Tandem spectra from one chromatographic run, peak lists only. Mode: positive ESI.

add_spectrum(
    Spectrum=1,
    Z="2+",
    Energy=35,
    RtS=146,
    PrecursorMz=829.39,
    mz_values=[583.31, 1058.39, 812.03, 1075.44, 584.42, 709.83, 701.19, 1059.41, 710.45, 1057.37, 808.58, 707.59, 692.57, 680.42, 1076.38, 978.46, 538.42, 850.44, 961.40, 631.83, 344.32, 820.95],
    intensity_values=[100, 46, 27, 22, 19, 17, 15, 14, 13, 11, 11, 10, 10, 10, 10, 9, 8, 7, 7, 7, 6, 6]
)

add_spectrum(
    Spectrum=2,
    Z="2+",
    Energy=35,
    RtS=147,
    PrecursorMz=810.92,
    mz_values=[736.55, 680.06, 722.60, 1164.55, 737.40, 787.88, 788.63, 1165.58, 793.16, 666.55, 1065.48, 665.76, 1221.65, 681.12, 1222.59, 994.39, 1066.54, 801.62, 727.73, 794.00, 728.51, 308.16],
    intensity_values=[100, 55, 15, 15, 13, 12, 10, 10, 10, 8, 8, 7, 6, 5, 5, 4, 4, 4, 3, 3, 3, 3]
)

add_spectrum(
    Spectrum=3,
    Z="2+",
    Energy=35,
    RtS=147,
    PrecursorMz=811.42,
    mz_values=[736.61, 679.82, 680.60, 788.11, 1164.57, 737.57, 722.70, 666.05, 1165.57, 1065.51, 1221.55, 793.20, 1222.53, 801.70, 994.46, 789.06, 728.12, 1166.61, 1066.52, 794.02, 723.54, 538.17],
    intensity_values=[100, 28, 28, 18, 15, 14, 13, 12, 9, 8, 7, 7, 5, 5, 4, 4, 4, 4, 3, 3, 2, 2]
)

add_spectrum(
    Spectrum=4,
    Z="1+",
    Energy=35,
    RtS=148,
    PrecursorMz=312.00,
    mz_values=[283.94, 246.04, 269.90, 248.05, 204.04, 247.10, 206.08, 211.12, 177.05, 241.88, 210.03, 209.00, 249.14, 179.13, 182.09],
    intensity_values=[100, 56, 56, 29, 20, 12, 9, 6, 5, 5, 5, 3, 3, 3, 2]
)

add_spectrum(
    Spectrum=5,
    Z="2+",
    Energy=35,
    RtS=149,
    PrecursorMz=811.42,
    mz_values=[736.61, 679.85, 680.45, 1164.54, 788.12, 737.54, 666.12, 1165.60, 681.06, 1221.58, 793.19, 723.14, 1065.57, 801.79, 722.40, 1222.57, 794.04, 994.46, 788.99, 727.71, 1066.60, 1166.62],
    intensity_values=[100, 28, 20, 17, 15, 15, 13, 10, 9, 9, 8, 8, 7, 6, 5, 5, 5, 4, 4, 4, 4, 3]
)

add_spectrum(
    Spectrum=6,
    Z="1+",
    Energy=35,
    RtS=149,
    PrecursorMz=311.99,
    mz_values=[284.07, 246.05, 270.03, 248.05, 203.98, 247.03, 283.10, 206.00, 211.19, 269.31, 210.10, 176.98, 209.08, 249.12, 241.97, 182.16, 245.10, 227.02, 208.10, 179.02],
    intensity_values=[100, 54, 49, 29, 17, 12, 11, 8, 6, 5, 4, 4, 3, 3, 3, 2, 2, 2, 2, 2]
)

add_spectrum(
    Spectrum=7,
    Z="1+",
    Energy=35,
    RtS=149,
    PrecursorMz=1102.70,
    mz_values=[666.29, 665.24, 1084.60, 1044.56, 648.43, 647.32, 486.39, 893.44, 485.33, 892.41, 607.21, 608.18, 487.23, 1083.58, 989.52, 339.22, 633.37, 891.34, 834.17, 1043.76, 971.40, 504.20],
    intensity_values=[100, 92, 45, 28, 28, 25, 21, 17, 16, 12, 8, 8, 7, 7, 7, 6, 6, 6, 5, 5, 5, 5]
)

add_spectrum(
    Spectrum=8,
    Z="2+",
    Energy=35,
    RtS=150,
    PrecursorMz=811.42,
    mz_values=[736.59, 680.12, 737.48, 1164.53, 722.68, 666.09, 787.86, 1165.49, 788.46, 1221.65, 1065.51, 681.10, 793.15, 801.66, 727.69, 794.06, 1222.63, 1166.56, 723.54, 1066.48, 789.08, 994.50],
    intensity_values=[100, 55, 18, 14, 12, 12, 11, 9, 8, 7, 7, 5, 5, 5, 5, 5, 4, 4, 4, 3, 3, 3]
)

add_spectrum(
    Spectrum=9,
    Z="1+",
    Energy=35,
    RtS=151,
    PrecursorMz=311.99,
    mz_values=[284.04, 246.03, 269.93, 248.03, 204.00, 247.08, 206.04, 283.22, 211.12, 210.09, 177.02, 269.10, 209.12, 242.06, 249.13, 245.12, 208.11, 179.07, 226.94],
    intensity_values=[100, 55, 50, 26, 21, 16, 11, 10, 7, 7, 5, 5, 4, 4, 4, 4, 3, 2, 2]
)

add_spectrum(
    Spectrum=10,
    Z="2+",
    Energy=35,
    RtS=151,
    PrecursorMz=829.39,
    mz_values=[583.33, 1058.40, 1075.43, 709.87, 812.50, 584.46, 1057.50, 1059.43, 811.69, 710.49, 1076.47, 701.12, 680.43, 978.26, 631.93, 692.52, 1040.24, 820.66, 960.40, 644.90, 707.63, 961.37],
    intensity_values=[100, 35, 26, 16, 16, 15, 14, 13, 11, 10, 10, 10, 9, 8, 7, 6, 6, 6, 6, 6, 6, 5]
)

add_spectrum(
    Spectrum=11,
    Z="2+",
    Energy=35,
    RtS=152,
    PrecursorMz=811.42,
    mz_values=[736.60, 680.57, 679.90, 788.13, 737.40, 1164.53, 1165.54, 666.46, 1065.48, 722.67, 1221.64, 801.83, 793.10, 665.73, 1166.55, 738.07, 1066.57, 994.52, 1222.67, 727.48, 789.01, 793.86],
    intensity_values=[100, 27, 26, 16, 16, 14, 12, 8, 8, 8, 6, 6, 6, 5, 5, 4, 4, 4, 4, 4, 4, 3]
)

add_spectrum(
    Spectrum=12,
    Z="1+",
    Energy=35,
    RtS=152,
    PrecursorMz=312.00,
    mz_values=[284.03, 246.03, 269.92, 248.03, 203.98, 283.39, 247.08, 205.95, 211.14, 210.12, 177.03, 249.06, 208.98, 179.09, 241.87, 227.09, 218.03, 208.09],
    intensity_values=[100, 66, 49, 32, 19, 14, 13, 10, 9, 7, 5, 4, 3, 3, 2, 2, 2, 2]
)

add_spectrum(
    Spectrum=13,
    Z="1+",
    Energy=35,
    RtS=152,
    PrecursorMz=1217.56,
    mz_values=[1082.45, 877.45, 449.42, 395.68, 735.49, 1154.64],
    intensity_values=[100, 94, 56, 55, 38, 32]
)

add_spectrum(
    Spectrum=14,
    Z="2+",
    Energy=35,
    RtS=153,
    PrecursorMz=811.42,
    mz_values=[736.58, 680.08, 737.46, 788.16, 1164.55, 722.68, 1165.55, 666.10, 681.04, 1221.60, 1065.47, 793.20, 802.01, 1222.60, 723.57, 994.42, 794.08, 788.98, 1066.44, 727.82, 1166.61, 995.44],
    intensity_values=[100, 44, 23, 20, 15, 14, 12, 10, 9, 7, 7, 6, 6, 5, 4, 4, 3, 3, 3, 3, 2, 2]
)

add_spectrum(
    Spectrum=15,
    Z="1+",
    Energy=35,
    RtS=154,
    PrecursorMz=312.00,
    mz_values=[284.00, 245.97, 269.95, 248.05, 203.98, 247.10, 283.11, 206.12, 210.17, 177.10, 211.12, 269.29, 209.12, 249.13, 205.46, 208.17],
    intensity_values=[100, 56, 43, 28, 17, 14, 11, 7, 6, 6, 6, 5, 4, 3, 2, 2]
)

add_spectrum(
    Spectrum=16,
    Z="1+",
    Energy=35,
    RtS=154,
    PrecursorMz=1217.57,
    mz_values=[607.37, 608.67, 1082.51, 780.50, 749.50, 1179.48, 1083.78],
    intensity_values=[100, 85, 71, 55, 43, 37, 26]
)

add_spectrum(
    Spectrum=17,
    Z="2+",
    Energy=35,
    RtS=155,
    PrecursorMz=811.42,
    mz_values=[736.58, 680.09, 788.11, 737.48, 1164.57, 1165.57, 665.79, 1221.61, 723.08, 681.04, 1065.47, 793.15, 722.39, 666.53, 1066.57, 789.00, 802.03, 794.15, 727.65, 1166.58, 1222.59, 994.43],
    intensity_values=[100, 49, 18, 18, 16, 11, 8, 8, 8, 8, 7, 6, 6, 6, 5, 5, 5, 5, 4, 3, 3, 3]
)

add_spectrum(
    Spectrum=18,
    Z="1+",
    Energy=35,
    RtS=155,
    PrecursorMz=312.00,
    mz_values=[283.88, 246.05, 269.96, 248.09, 204.02, 247.10, 206.07, 211.06, 210.07, 176.97, 249.18, 268.89, 178.99, 241.98, 209.03, 208.17, 203.39],
    intensity_values=[100, 58, 46, 27, 18, 14, 7, 6, 6, 5, 4, 4, 3, 3, 2, 2, 2]
)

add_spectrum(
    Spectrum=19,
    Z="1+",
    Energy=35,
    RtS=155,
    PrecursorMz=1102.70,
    mz_values=[666.30, 665.21, 1084.64, 648.41, 1044.52, 647.31, 486.33, 485.32, 1043.75, 892.20, 607.44, 608.39, 893.34, 1083.49, 339.14, 971.53, 989.63, 487.29, 504.32, 1074.58, 633.43, 746.31],
    intensity_values=[100, 87, 44, 27, 21, 21, 16, 15, 13, 11, 10, 8, 8, 8, 7, 6, 6, 6, 5, 5, 5, 4]
)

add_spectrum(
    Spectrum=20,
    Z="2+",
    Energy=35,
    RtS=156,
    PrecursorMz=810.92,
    mz_values=[736.57, 680.50, 679.83, 788.18, 1164.51, 722.54, 666.10, 737.43, 1165.54, 1065.46, 1221.58, 793.48, 994.55, 801.72, 1066.55, 727.68, 789.03, 1166.61, 792.87, 456.24, 1222.51, 780.61],
    intensity_values=[100, 32, 30, 21, 20, 16, 16, 15, 11, 9, 8, 7, 5, 5, 4, 4, 4, 3, 3, 3, 3, 2]
)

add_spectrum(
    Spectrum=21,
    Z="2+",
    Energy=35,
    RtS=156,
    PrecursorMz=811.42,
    mz_values=[736.31, 736.92, 680.50, 679.81, 737.56, 1164.51, 788.06, 722.62, 666.11, 1165.55, 793.14, 801.70, 1221.58, 1065.43, 789.03, 1222.57, 994.46, 1066.61, 308.18, 728.12, 723.48, 681.39],
    intensity_values=[100, 86, 54, 41, 32, 31, 31, 26, 21, 15, 14, 13, 13, 11, 10, 9, 9, 8, 6, 6, 5, 5]
)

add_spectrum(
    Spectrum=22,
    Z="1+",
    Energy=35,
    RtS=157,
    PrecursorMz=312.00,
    mz_values=[283.99, 246.01, 269.95, 248.08, 204.08, 247.06, 206.07, 211.06, 176.98, 210.14, 242.02, 178.93, 209.10, 208.29, 249.13],
    intensity_values=[100, 58, 46, 26, 14, 11, 9, 6, 6, 5, 3, 3, 3, 2, 2]
)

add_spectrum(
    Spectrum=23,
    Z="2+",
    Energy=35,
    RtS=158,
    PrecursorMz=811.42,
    mz_values=[736.59, 680.12, 788.18, 737.46, 1164.51, 1165.52, 680.96, 666.50, 723.19, 1065.45, 801.70, 793.34, 722.31, 1221.56, 1222.57, 665.76, 994.46, 1066.48, 727.67, 1166.57, 794.35, 789.16],
    intensity_values=[100, 43, 18, 17, 13, 10, 9, 8, 8, 8, 7, 6, 6, 6, 5, 5, 5, 4, 4, 4, 3, 3]
)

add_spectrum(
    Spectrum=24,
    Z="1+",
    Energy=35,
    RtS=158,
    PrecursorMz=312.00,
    mz_values=[284.05, 246.02, 269.95, 248.02, 204.01, 247.08, 283.23, 205.92, 269.26, 211.14, 176.86, 210.12, 249.07, 209.09, 241.95, 178.96, 227.04, 182.14, 208.12],
    intensity_values=[100, 57, 47, 36, 19, 15, 11, 11, 9, 7, 7, 6, 4, 4, 3, 3, 2, 2, 2]
)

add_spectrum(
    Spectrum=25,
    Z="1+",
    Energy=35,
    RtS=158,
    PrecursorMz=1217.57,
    mz_values=[781.10, 608.53, 1082.04, 607.27, 779.44, 451.46, 1142.91, 1069.28, 1101.79],
    intensity_values=[100, 65, 43, 39, 34, 34, 31, 25, 18]
)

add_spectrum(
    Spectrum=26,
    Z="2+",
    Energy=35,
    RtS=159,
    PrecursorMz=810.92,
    mz_values=[736.61, 680.07, 1164.52, 722.62, 787.93, 737.53, 1165.55, 680.97, 788.75, 793.18, 665.93, 1065.45, 1221.51, 666.54, 994.49, 727.70, 794.12, 1166.55, 308.24, 801.72, 1222.63, 723.42],
    intensity_values=[100, 49, 16, 13, 13, 13, 9, 9, 9, 9, 8, 7, 6, 6, 5, 4, 4, 3, 3, 3, 3, 3]
)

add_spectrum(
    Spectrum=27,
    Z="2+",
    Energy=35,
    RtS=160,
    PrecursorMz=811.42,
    mz_values=[736.60, 680.11, 788.18, 737.61, 666.09, 1164.52, 1165.52, 681.04, 794.07, 723.04, 1065.50, 722.32, 1221.54, 801.79, 793.13, 1066.51, 1222.58, 667.04, 995.39, 728.64, 788.94, 1166.60],
    intensity_values=[100, 52, 18, 15, 14, 14, 12, 9, 7, 7, 7, 6, 6, 6, 5, 5, 5, 4, 4, 3, 3, 3]
)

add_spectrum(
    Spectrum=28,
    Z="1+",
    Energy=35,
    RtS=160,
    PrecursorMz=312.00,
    mz_values=[284.09, 246.07, 270.06, 248.07, 203.90, 247.10, 283.11, 206.01, 211.14, 210.08, 269.39, 177.03, 249.07, 245.22, 209.08, 242.06, 182.09, 179.10],
    intensity_values=[100, 50, 44, 31, 20, 15, 9, 8, 7, 6, 5, 5, 4, 4, 3, 2, 2, 2]
)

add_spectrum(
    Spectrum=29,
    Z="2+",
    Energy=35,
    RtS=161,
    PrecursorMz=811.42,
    mz_values=[736.57, 680.07, 737.47, 1164.60, 666.08, 722.61, 681.02, 788.58, 1165.59, 787.85, 793.23, 1221.57, 1065.44, 802.08, 1222.54, 994.49, 727.68, 794.10, 1166.57, 1066.45, 666.94, 801.42],
    intensity_values=[100, 50, 20, 16, 15, 12, 11, 11, 9, 9, 8, 7, 7, 5, 5, 5, 4, 4, 3, 3, 3, 3]
)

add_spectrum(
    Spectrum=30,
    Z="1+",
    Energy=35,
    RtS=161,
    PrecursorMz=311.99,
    mz_values=[284.03, 246.02, 269.94, 248.08, 203.98, 283.20, 247.07, 206.11, 176.99, 249.11, 210.05, 211.11, 209.23, 178.89, 208.11, 227.09, 182.13, 281.99, 205.14, 241.97],
    intensity_values=[100, 66, 57, 29, 22, 15, 15, 8, 6, 5, 5, 5, 4, 3, 3, 3, 3, 2, 2, 2]
)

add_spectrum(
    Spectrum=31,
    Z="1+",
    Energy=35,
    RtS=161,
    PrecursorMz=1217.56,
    mz_values=[1199.75, 782.51, 396.41, 345.36, 1120.40],
    intensity_values=[100, 61, 22, 19, 17]
)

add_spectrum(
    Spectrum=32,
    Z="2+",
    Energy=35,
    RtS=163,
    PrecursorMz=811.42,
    mz_values=[736.58, 680.48, 679.82, 737.50, 788.17, 1164.53, 666.07, 1165.57, 801.73, 1221.56, 722.97, 1065.50, 722.36, 1066.53, 681.35, 727.67, 793.62, 789.08, 1222.63, 994.44, 1166.59, 792.87],
    intensity_values=[100, 34, 27, 24, 19, 16, 14, 12, 10, 7, 7, 7, 6, 6, 5, 5, 5, 4, 4, 4, 3, 3]
)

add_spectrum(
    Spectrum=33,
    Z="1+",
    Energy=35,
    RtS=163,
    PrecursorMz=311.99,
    mz_values=[283.96, 246.03, 269.89, 248.09, 203.94, 283.17, 247.09, 205.97, 210.15, 177.06, 211.07, 249.12, 209.07, 208.11, 242.03, 182.06, 205.00, 243.99, 179.07, 227.08],
    intensity_values=[100, 62, 53, 34, 19, 17, 14, 9, 7, 6, 5, 4, 4, 3, 3, 2, 2, 2, 2, 2]
)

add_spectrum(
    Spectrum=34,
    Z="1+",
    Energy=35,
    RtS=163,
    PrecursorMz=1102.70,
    mz_values=[665.28, 666.28, 647.32, 1084.62, 485.32, 1083.55, 486.24, 648.29, 1043.50, 892.41, 1044.54, 607.27, 339.31, 891.25, 971.45, 608.32, 504.32, 970.56, 893.37, 598.31, 989.59, 357.20],
    intensity_values=[100, 55, 37, 28, 19, 19, 17, 17, 13, 11, 11, 10, 6, 6, 5, 4, 4, 4, 4, 4, 3, 3]
)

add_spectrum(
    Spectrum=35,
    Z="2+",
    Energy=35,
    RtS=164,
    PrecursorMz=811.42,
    mz_values=[736.58, 680.11, 737.49, 788.11, 1164.58, 666.03, 1165.51, 722.98, 680.93, 793.26, 1065.46, 1221.60, 722.35, 994.37, 789.10, 802.10, 1222.65, 727.67, 1166.48, 728.39, 1066.49, 794.32],
    intensity_values=[100, 53, 24, 19, 15, 13, 10, 9, 9, 9, 8, 8, 6, 5, 5, 4, 4, 4, 4, 4, 3, 3]
)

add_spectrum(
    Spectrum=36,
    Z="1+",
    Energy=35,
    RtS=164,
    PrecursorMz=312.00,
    mz_values=[284.01, 246.06, 269.98, 248.10, 204.08, 247.14, 283.16, 205.93, 211.13, 176.94, 210.12, 249.13, 209.04, 178.99, 242.06, 208.08, 226.87],
    intensity_values=[100, 58, 52, 28, 19, 12, 11, 10, 7, 7, 6, 4, 3, 3, 3, 3, 3]
)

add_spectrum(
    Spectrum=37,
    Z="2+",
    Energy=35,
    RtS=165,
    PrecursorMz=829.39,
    mz_values=[583.34, 1058.41, 812.06, 1075.36, 709.87, 584.46, 1057.40, 701.06, 1059.50, 710.52, 808.69, 680.29, 631.97, 1076.36, 978.37, 344.26, 961.40, 960.41, 526.30, 820.91, 850.37, 692.32],
    intensity_values=[100, 44, 26, 25, 20, 14, 13, 12, 12, 11, 10, 9, 9, 8, 8, 7, 7, 6, 6, 6, 6, 5]
)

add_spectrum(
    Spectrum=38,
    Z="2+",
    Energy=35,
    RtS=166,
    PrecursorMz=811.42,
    mz_values=[736.60, 679.87, 680.60, 1164.59, 737.55, 788.16, 666.09, 722.66, 1165.56, 793.66, 1221.52, 1065.47, 801.81, 727.80, 1222.58, 789.06, 994.43, 792.84, 1066.41, 723.59, 1166.52, 728.71],
    intensity_values=[100, 28, 28, 18, 17, 17, 14, 12, 9, 7, 6, 6, 6, 5, 4, 4, 3, 3, 3, 3, 2, 2]
)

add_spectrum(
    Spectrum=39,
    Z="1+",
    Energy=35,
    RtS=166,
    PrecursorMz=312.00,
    mz_values=[284.03, 246.10, 270.01, 248.06, 203.88, 247.10, 283.12, 206.01, 177.01, 211.02, 210.02, 245.26, 249.02, 242.00, 268.93, 179.05, 209.12, 208.21, 227.00, 182.06, 282.13, 180.06],
    intensity_values=[100, 68, 60, 36, 22, 17, 13, 12, 7, 7, 6, 5, 4, 4, 4, 4, 3, 3, 3, 3, 2, 2]
)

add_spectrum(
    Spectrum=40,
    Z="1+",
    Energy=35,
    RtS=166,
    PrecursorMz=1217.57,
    mz_values=[609.14, 1003.56, 1198.10, 765.54, 1082.59, 1101.18, 1069.45, 538.34, 1083.59, 384.27, 780.47, 1196.18, 779.27, 791.32, 607.45, 1184.06, 1004.29, 1030.70, 395.48, 1023.62, 609.78],
    intensity_values=[100, 73, 68, 60, 52, 47, 47, 39, 37, 33, 32, 28, 27, 24, 22, 20, 17, 14, 12, 12, 11]
)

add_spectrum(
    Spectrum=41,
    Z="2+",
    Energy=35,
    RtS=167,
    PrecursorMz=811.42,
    mz_values=[736.55, 680.49, 679.80, 737.47, 788.13, 1164.59, 666.11, 722.59, 793.58, 1165.53, 801.79, 1065.57, 1221.58, 1066.57, 1166.51, 727.40, 728.19, 1222.65, 723.48, 681.44, 994.49, 788.99],
    intensity_values=[100, 32, 25, 19, 18, 16, 14, 12, 10, 10, 9, 8, 7, 4, 4, 4, 4, 4, 4, 4, 4, 3]
)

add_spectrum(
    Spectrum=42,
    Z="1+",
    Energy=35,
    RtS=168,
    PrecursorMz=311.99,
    mz_values=[284.10, 246.03, 269.86, 248.02, 203.99, 247.05, 206.03, 283.15, 210.01, 211.13, 176.88, 245.29, 249.09, 208.08, 227.04, 182.12, 242.07, 209.07, 179.03],
    intensity_values=[100, 56, 55, 32, 22, 14, 11, 8, 7, 7, 6, 6, 3, 3, 3, 3, 2, 2, 2]
)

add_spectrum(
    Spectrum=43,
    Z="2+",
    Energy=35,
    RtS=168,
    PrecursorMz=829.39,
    mz_values=[583.30, 1058.40, 710.04, 1075.34, 584.37, 812.52, 1057.43, 811.83, 1059.53, 701.08, 1076.38, 692.48, 680.48, 978.40, 631.83, 808.53, 961.44, 1040.39, 644.97, 850.21, 960.42, 707.32],
    intensity_values=[100, 36, 27, 25, 19, 12, 11, 11, 10, 9, 9, 9, 9, 8, 6, 6, 6, 5, 5, 5, 5, 4]
)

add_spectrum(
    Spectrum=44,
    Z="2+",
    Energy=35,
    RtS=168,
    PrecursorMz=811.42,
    mz_values=[736.41, 737.04, 680.08, 1164.51, 788.13, 666.04, 681.05, 1165.54, 723.14, 722.37, 1065.47, 793.17, 1221.53, 801.77, 1066.50, 727.70, 1222.56, 794.07, 789.02, 1166.59, 667.00, 308.19],
    intensity_values=[100, 87, 83, 28, 26, 24, 18, 15, 12, 12, 11, 11, 11, 9, 8, 8, 7, 6, 5, 5, 5, 5]
)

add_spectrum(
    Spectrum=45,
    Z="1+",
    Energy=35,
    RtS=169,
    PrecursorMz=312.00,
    mz_values=[284.02, 246.07, 269.90, 248.09, 204.02, 247.00, 283.11, 211.11, 206.03, 210.09, 177.02, 249.11, 269.06, 245.11, 241.99, 209.08, 179.04, 226.98, 208.02, 182.16],
    intensity_values=[100, 60, 47, 31, 21, 15, 13, 7, 7, 6, 5, 4, 4, 4, 3, 3, 3, 2, 2, 2]
)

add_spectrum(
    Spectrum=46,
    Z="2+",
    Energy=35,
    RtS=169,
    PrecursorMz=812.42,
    mz_values=[737.60, 736.88, 681.03, 789.00, 680.22, 1166.51, 667.13, 723.26, 1165.56, 802.68, 794.10, 738.46, 666.18, 1167.47, 1164.60, 1223.61, 1067.49, 724.11, 681.94, 728.27, 1066.55, 729.10],
    intensity_values=[100, 58, 50, 31, 28, 15, 14, 13, 11, 11, 10, 10, 7, 7, 6, 6, 6, 5, 5, 5, 4, 4]
)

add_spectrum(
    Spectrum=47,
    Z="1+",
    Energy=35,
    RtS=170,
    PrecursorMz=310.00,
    mz_values=[281.96, 246.06, 267.94, 244.02, 203.94, 202.09, 247.09, 245.09, 176.97, 209.08, 208.10, 175.08, 211.23, 210.11, 180.06],
    intensity_values=[100, 57, 43, 25, 18, 9, 8, 6, 6, 5, 4, 3, 3, 3, 2]
)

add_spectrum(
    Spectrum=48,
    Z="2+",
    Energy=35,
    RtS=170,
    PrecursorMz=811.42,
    mz_values=[736.59, 680.09, 737.56, 1164.61, 666.04, 1165.49, 787.95, 723.09, 681.07, 722.43, 793.27, 788.62, 1221.58, 801.95, 1065.48, 794.00, 1066.49, 1222.53, 994.46, 1166.47, 671.25, 666.90],
    intensity_values=[100, 49, 21, 16, 13, 10, 10, 9, 8, 8, 8, 8, 8, 8, 7, 5, 4, 4, 4, 3, 3, 2]
)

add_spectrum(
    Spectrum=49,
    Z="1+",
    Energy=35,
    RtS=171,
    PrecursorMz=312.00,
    mz_values=[284.06, 246.03, 269.92, 248.00, 204.01, 247.03, 283.26, 206.03, 211.19, 210.16, 177.09, 249.06, 245.36, 209.16, 269.00, 242.00, 227.02, 178.82, 182.15, 208.06],
    intensity_values=[100, 61, 55, 30, 21, 12, 9, 9, 7, 6, 6, 4, 4, 4, 4, 3, 3, 3, 3, 2]
)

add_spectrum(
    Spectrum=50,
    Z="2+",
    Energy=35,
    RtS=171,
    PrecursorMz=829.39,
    mz_values=[583.32, 1058.38, 1075.39, 709.94, 584.41, 812.49, 1057.38, 1059.45, 811.74, 631.90, 1076.47, 680.41, 701.41, 707.57, 700.80, 978.41, 808.63, 850.42, 821.10, 1040.41, 961.35, 344.32],
    intensity_values=[100, 35, 24, 23, 18, 14, 13, 12, 11, 10, 9, 9, 8, 8, 7, 7, 7, 6, 6, 5, 5, 5]
)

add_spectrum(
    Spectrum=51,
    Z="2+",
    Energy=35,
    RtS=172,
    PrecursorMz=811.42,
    mz_values=[736.60, 680.68, 679.82, 1164.54, 737.52, 666.07, 788.62, 1165.57, 787.86, 722.41, 723.15, 1065.50, 801.72, 793.18, 1221.66, 1222.63, 1066.57, 994.45, 727.70, 793.90, 308.16, 667.10],
    intensity_values=[100, 29, 29, 15, 13, 13, 12, 10, 10, 7, 7, 7, 6, 6, 6, 4, 4, 4, 4, 3, 2, 2]
)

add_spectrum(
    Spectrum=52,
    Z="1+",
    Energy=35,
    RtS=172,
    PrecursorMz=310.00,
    mz_values=[281.97, 246.10, 268.04, 244.05, 204.01, 202.04, 247.11, 245.16, 209.09, 177.05, 208.07, 240.00, 210.03, 175.09, 180.18, 211.18],
    intensity_values=[100, 57, 49, 31, 17, 9, 8, 7, 7, 5, 5, 3, 3, 3, 3, 3]
)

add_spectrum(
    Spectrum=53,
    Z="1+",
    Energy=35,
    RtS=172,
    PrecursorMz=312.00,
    mz_values=[283.93, 246.07, 269.90, 248.02, 204.06, 247.03, 206.08, 210.02, 177.06, 249.16, 211.03, 182.01, 179.04, 209.09, 241.86],
    intensity_values=[100, 56, 51, 30, 16, 10, 9, 5, 5, 4, 4, 3, 3, 2, 2]
)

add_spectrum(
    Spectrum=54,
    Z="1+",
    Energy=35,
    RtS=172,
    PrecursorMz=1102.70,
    mz_values=[666.30, 665.32, 1084.43, 648.38, 647.32, 1044.45, 485.32, 486.23, 607.26, 1043.76, 892.46, 971.43, 339.18, 893.47, 608.38, 391.29, 1074.56, 487.25, 860.39, 891.50, 633.28, 746.39],
    intensity_values=[100, 92, 45, 38, 24, 23, 23, 20, 15, 11, 11, 7, 6, 6, 6, 5, 4, 4, 4, 4, 3, 3]
)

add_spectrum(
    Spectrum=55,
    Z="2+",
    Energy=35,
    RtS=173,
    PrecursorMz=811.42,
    mz_values=[736.55, 680.45, 679.81, 737.51, 788.15, 1164.57, 1165.55, 666.07, 722.64, 1065.55, 793.23, 801.86, 728.17, 1221.56, 994.43, 789.08, 1222.67, 666.95, 308.20, 681.39, 1166.50, 794.06],
    intensity_values=[100, 28, 26, 21, 20, 15, 11, 11, 11, 9, 8, 8, 8, 6, 5, 4, 4, 3, 3, 3, 3, 3]
)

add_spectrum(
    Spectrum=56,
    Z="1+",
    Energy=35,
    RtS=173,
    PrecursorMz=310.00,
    mz_values=[281.98, 246.10, 267.96, 244.05, 203.96, 202.04, 247.09, 245.15, 177.04, 209.05, 208.07, 280.89, 175.02, 211.06, 210.20, 225.05, 180.11],
    intensity_values=[100, 58, 48, 27, 17, 9, 8, 6, 5, 5, 4, 4, 4, 3, 2, 2, 2]
)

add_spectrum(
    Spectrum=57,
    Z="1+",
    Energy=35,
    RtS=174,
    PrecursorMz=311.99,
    mz_values=[284.10, 246.06, 269.92, 248.06, 204.01, 247.08, 206.10, 283.36, 176.99, 211.08, 209.32, 210.12, 179.07, 241.92, 249.13, 244.05],
    intensity_values=[100, 61, 48, 26, 17, 13, 11, 8, 5, 5, 5, 5, 4, 4, 4, 2]
)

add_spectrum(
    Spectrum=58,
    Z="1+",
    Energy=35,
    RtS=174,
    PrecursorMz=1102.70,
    mz_values=[665.29, 666.32, 1084.59, 647.23, 1044.54, 485.26, 648.32, 486.19, 1083.54, 892.41, 607.26, 893.33, 1043.42, 504.21, 608.33, 339.20, 391.32, 536.17, 971.48, 1074.58, 505.30, 632.35],
    intensity_values=[100, 84, 47, 31, 27, 24, 24, 20, 18, 16, 12, 11, 10, 10, 9, 8, 6, 6, 6, 5, 4, 4]
)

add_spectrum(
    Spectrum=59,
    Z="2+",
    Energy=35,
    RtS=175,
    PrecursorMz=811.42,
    mz_values=[736.35, 737.07, 680.65, 679.84, 788.11, 1164.53, 722.62, 793.63, 1165.53, 666.11, 1221.55, 801.75, 1065.42, 788.92, 994.51, 727.57, 1222.68, 723.47, 1066.54, 308.26, 1166.53, 666.94],
    intensity_values=[100, 97, 50, 48, 28, 25, 18, 16, 16, 15, 12, 11, 10, 10, 8, 7, 7, 7, 6, 6, 6, 5]
)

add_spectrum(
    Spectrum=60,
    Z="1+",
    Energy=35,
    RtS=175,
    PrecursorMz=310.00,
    mz_values=[281.99, 246.06, 267.91, 244.03, 204.08, 247.07, 202.01, 177.06, 245.10, 208.99, 208.06, 225.06, 209.99, 211.10, 175.08, 203.48, 180.16, 239.92, 218.17],
    intensity_values=[100, 54, 45, 27, 15, 9, 9, 7, 7, 6, 6, 4, 3, 3, 3, 3, 3, 2, 2]
)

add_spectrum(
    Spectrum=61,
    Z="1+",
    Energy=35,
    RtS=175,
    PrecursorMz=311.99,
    mz_values=[283.99, 246.09, 269.90, 248.05, 203.98, 247.04, 283.13, 206.07, 211.12, 245.21, 177.11, 249.14, 210.00, 209.11, 179.01, 242.04, 208.09, 205.02, 182.17, 281.92],
    intensity_values=[100, 59, 53, 33, 19, 19, 18, 9, 7, 6, 6, 5, 5, 4, 4, 3, 2, 2, 2, 2]
)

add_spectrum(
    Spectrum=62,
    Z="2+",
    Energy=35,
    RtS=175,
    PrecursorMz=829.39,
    mz_values=[583.34, 710.15, 1058.39, 1075.41, 584.34, 1059.39, 812.22, 1057.52, 808.50, 1076.43, 632.09, 680.42, 821.28, 701.59, 978.43, 960.38, 344.35, 850.27, 707.36, 1060.46, 811.60, 538.48],
    intensity_values=[100, 32, 28, 24, 19, 16, 16, 15, 11, 11, 7, 7, 6, 6, 6, 6, 5, 5, 5, 5, 5, 5]
)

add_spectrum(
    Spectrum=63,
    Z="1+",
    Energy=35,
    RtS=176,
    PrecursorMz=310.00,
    mz_values=[281.93, 246.06, 267.92, 244.07, 204.09, 247.06, 202.08, 245.08, 176.96, 209.05, 208.09, 211.14, 240.00, 175.07, 210.13, 225.01, 180.11],
    intensity_values=[100, 54, 48, 27, 16, 10, 8, 7, 5, 5, 4, 3, 3, 3, 3, 3, 2]
)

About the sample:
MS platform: LTQ-FT (Thermo Fisher Scientific)
Sample: blank or medium control
Data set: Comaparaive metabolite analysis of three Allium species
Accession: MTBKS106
